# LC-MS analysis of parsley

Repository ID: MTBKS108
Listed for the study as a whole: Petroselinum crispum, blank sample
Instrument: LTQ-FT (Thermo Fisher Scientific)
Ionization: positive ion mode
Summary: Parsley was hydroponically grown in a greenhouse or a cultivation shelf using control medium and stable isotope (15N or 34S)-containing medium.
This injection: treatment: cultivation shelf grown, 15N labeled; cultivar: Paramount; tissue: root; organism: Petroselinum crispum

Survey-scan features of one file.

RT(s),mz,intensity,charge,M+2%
5214,472.2742,2.8e4,-,-
5214,479.8498,2.5e4,-,-
5214,791.5571,2.5e4,-,-
5214,727.2674,2.5e4,-,-
5214,688.4287,2.4e4,-,-
5214,428.2607,2.3e4,-,-
5214,513.2664,2.3e4,-,-
5214,481.7769,2.2e4,-,-
5214,1454.0266,2.2e4,-,-
5214,913.6033,2.2e4,-,-
5214,562.5098,2.1e4,-,-
5214,749.4188,1.8e4,-,-
5214,1058.8174,1.8e4,-,-
5214,829.5927,1.8e4,-,-
5214,1118.8608,1.7e4,-,-
5214,1010.6443,1.7e4,-,-
5214,727.5878,1.7e4,-,-
5214,840.1392,1.7e4,-,-
5214,776.5677,1.6e4,-,-
5214,728.7557,1.4e4,-,-
5214,501.3395,1.3e4,-,-
5215,1083.7344,9.0e4,1,41
5215,969.5873,5.7e4,1,29
5215,471.3475,4.7e4,-,-
5215,694.5040,3.7e4,-,-
5215,727.5510,3.1e4,1,57
5215,987.5955,3.1e4,1,-
5215,966.1133,3.0e4,-,-
5215,687.4243,2.9e4,-,-
5215,599.4083,2.8e4,-,-
5215,518.0886,2.7e4,-,-
5215,631.3820,2.7e4,-,-
5215,632.4148,2.6e4,-,-
5215,501.2817,2.5e4,-,-
5215,864.5795,2.4e4,1,-
5215,439.3385,2.2e4,-,-
5215,1031.7332,2.1e4,-,-
5215,453.2602,2.1e4,-,-
5215,697.5033,2.1e4,-,-
5215,727.5701,2.1e4,-,-
5215,725.4985,2.0e4,-,-
5215,857.6299,2.0e4,-,-
5215,960.9539,1.9e4,-,-
5215,561.6318,1.9e4,-,-
5215,512.2975,1.7e4,-,-
5215,727.4377,1.6e4,-,-
5215,448.2590,1.6e4,-,-
5215,526.3831,1.6e4,-,-
5215,750.9826,1.6e4,-,-
5215,229.1020,1.5e4,-,-
5215,448.5384,1.3e4,-,-
5217,768.5112,8.1e4,-,-
5217,1004.7220,7.9e4,1,49
5217,713.4408,7.2e4,-,-
5217,768.5021,5.8e4,1,-
5217,1120.6032,5.1e4,-,-
5217,1124.1035,4.9e4,-,-
5217,284.1977,4.2e4,-,-
5217,951.6276,4.2e4,1,-
5217,518.4618,3.6e4,-,-
5217,1125.8621,3.5e4,-,-
5217,467.3243,2.9e4,-,-
5217,674.4799,2.8e4,-,-
5217,841.5298,2.6e4,1,-
5217,482.0996,2.6e4,-,-
5217,671.9612,2.4e4,2,-
5217,561.3763,2.3e4,-,-
5217,405.2445,2.2e4,-,-
5217,372.2339,2.2e4,-,-
5217,727.5777,2.1e4,-,-
5217,416.2604,2.0e4,-,-
5217,480.8114,2.0e4,-,-
5217,1129.3948,2.0e4,-,-
5217,672.4720,1.8e4,-,-
5217,859.5257,1.7e4,-,-
5217,519.9599,1.6e4,-,-
5217,553.3866,1.6e4,-,-
5217,534.3979,1.5e4,-,-
5217,727.6045,1.4e4,-,-
5219,969.6375,9.5e4,1,28
5219,629.4029,9.3e4,-,-
5219,1194.8522,9.1e4,-,-
5219,1213.8663,9.1e4,1,-
5219,387.2337,8.6e4,1,-
5219,658.4301,7.2e4,-,-
5219,302.2127,7.1e4,1,-
5219,526.1637,7.1e4,-,-
5219,517.7160,7.0e4,-,-
5219,1005.7048,6.2e4,1,-
5219,516.9722,5.7e4,-,-
5219,612.6440,5.7e4,-,-
5219,987.6479,5.5e4,-,-
5219,560.3202,5.1e4,-,-
5219,441.9800,5.1e4,-,-
5219,677.0178,4.9e4,-,-
5219,409.2416,4.7e4,-,-
5219,452.3337,4.4e4,-,-
5219,610.5650,4.3e4,-,-
5219,673.2182,4.3e4,-,-
5219,987.6581,4.2e4,-,-
5219,381.0181,4.1e4,-,-
5219,699.5191,4.1e4,-,-
5219,1101.7438,3.9e4,-,-
5219,244.1785,3.8e4,-,-
5219,518.8356,3.7e4,-,-
5219,839.1597,3.7e4,-,-
5219,571.3970,3.7e4,-,-
5219,988.6364,3.6e4,-,-
5219,846.0652,3.4e4,-,-
5219,786.5213,3.2e4,-,-
5219,710.4735,3.1e4,-,-
5219,615.7890,2.8e4,-,-
5219,753.5407,2.7e4,-,-
5219,789.5606,2.6e4,-,-
5219,480.4903,2.5e4,-,-
5219,871.5739,2.5e4,-,-
5219,519.5847,2.5e4,2,-
5219,520.7124,2.4e4,-,-
5219,727.7510,2.4e4,-,-
5219,1455.0382,2.3e4,-,-
5219,769.4832,2.3e4,-,-
5219,587.4249,2.2e4,-,-
5219,584.3949,2.1e4,-,-
5219,343.2072,2.1e4,-,-
5219,743.5102,2.1e4,-,-
5219,549.3873,2.0e4,-,-
5219,520.3360,2.0e4,-,-
5219,901.6060,1.9e4,-,-
5219,695.4293,1.9e4,-,-
5219,520.2106,1.9e4,-,-
5219,963.5265,1.9e4,-,-
5219,989.6702,1.9e4,-,-
5219,611.6026,1.8e4,-,-
5219,792.5591,1.8e4,-,-
5219,451.0684,1.7e4,-,-
5219,145.7077,1.7e4,-,-
5219,728.2708,1.5e4,-,-
5219,526.3421,1.5e4,-,-
5220,833.5568,8.9e4,-,-
5220,969.6513,8.2e4,-,-
5220,709.4776,7.6e4,1,-
5220,599.3724,6.9e4,1,-
5220,614.7370,6.1e4,-,-
5220,649.9540,5.6e4,-,-
5220,399.2532,5.5e4,-,-
5220,562.0704,5.3e4,-,-
5220,745.4876,5.0e4,1,-
5220,1127.6257,4.8e4,-,-
5220,797.5365,4.7e4,1,-
5220,710.4820,4.6e4,-,-
5220,810.5714,4.4e4,-,-
5220,480.4021,4.4e4,-,-
5220,745.5500,4.1e4,-,-
5220,503.3422,4.0e4,1,-
5220,592.3909,3.7e4,-,-
5220,409.2338,3.7e4,-,-
5220,502.2382,3.6e4,-,-
5220,441.9718,3.5e4,-,-
5220,709.4508,3.4e4,-,-
5220,599.3545,3.1e4,-,-
5220,483.7196,3.0e4,-,-
5220,1065.7236,3.0e4,1,-
5220,483.0703,2.9e4,-,-
5220,695.5069,2.8e4,-,-
5220,934.6651,2.8e4,-,-
5220,897.6531,2.7e4,-,-
5220,826.5606,2.6e4,-,-
5220,450.5037,2.5e4,-,-
5220,845.0715,2.5e4,-,-
5220,516.2306,2.4e4,-,-
5220,681.5085,2.3e4,-,-
5220,560.7567,2.2e4,-,-
5220,987.7401,1.9e4,-,-
5220,1010.6638,1.9e4,-,-
5220,857.5777,1.8e4,-,-
5220,1137.8201,1.8e4,-,-
5220,640.3935,1.7e4,-,-
5220,741.4950,1.7e4,-,-
5220,517.5921,1.7e4,-,-
5220,1211.7579,1.7e4,1,-
5222,544.3711,9.1e4,-,-
5222,480.3944,3.2e4,-,-
5222,731.4519,2.6e4,1,-
5222,841.1215,2.4e4,-,-
5222,359.2384,2.2e4,-,-
5222,806.5698,2.1e4,-,-
5222,526.3836,1.7e4,-,-
5222,483.3288,1.7e4,-,-
5223,649.9419,5.7e4,-,-
5223,599.3753,5.2e4,1,-
5223,226.1679,2.8e4,-,-
5223,710.5297,1.4e4,-,-
5223,527.3621,1.4e4,-,-
5224,613.8430,7.3e4,-,-
5224,526.1532,5.7e4,-,-
5224,690.5697,5.5e4,-,-
5224,659.4341,4.2e4,-,-
5224,736.6071,3.6e4,-,-
5224,789.2192,3.0e4,-,-
5224,671.4696,2.3e4,-,-
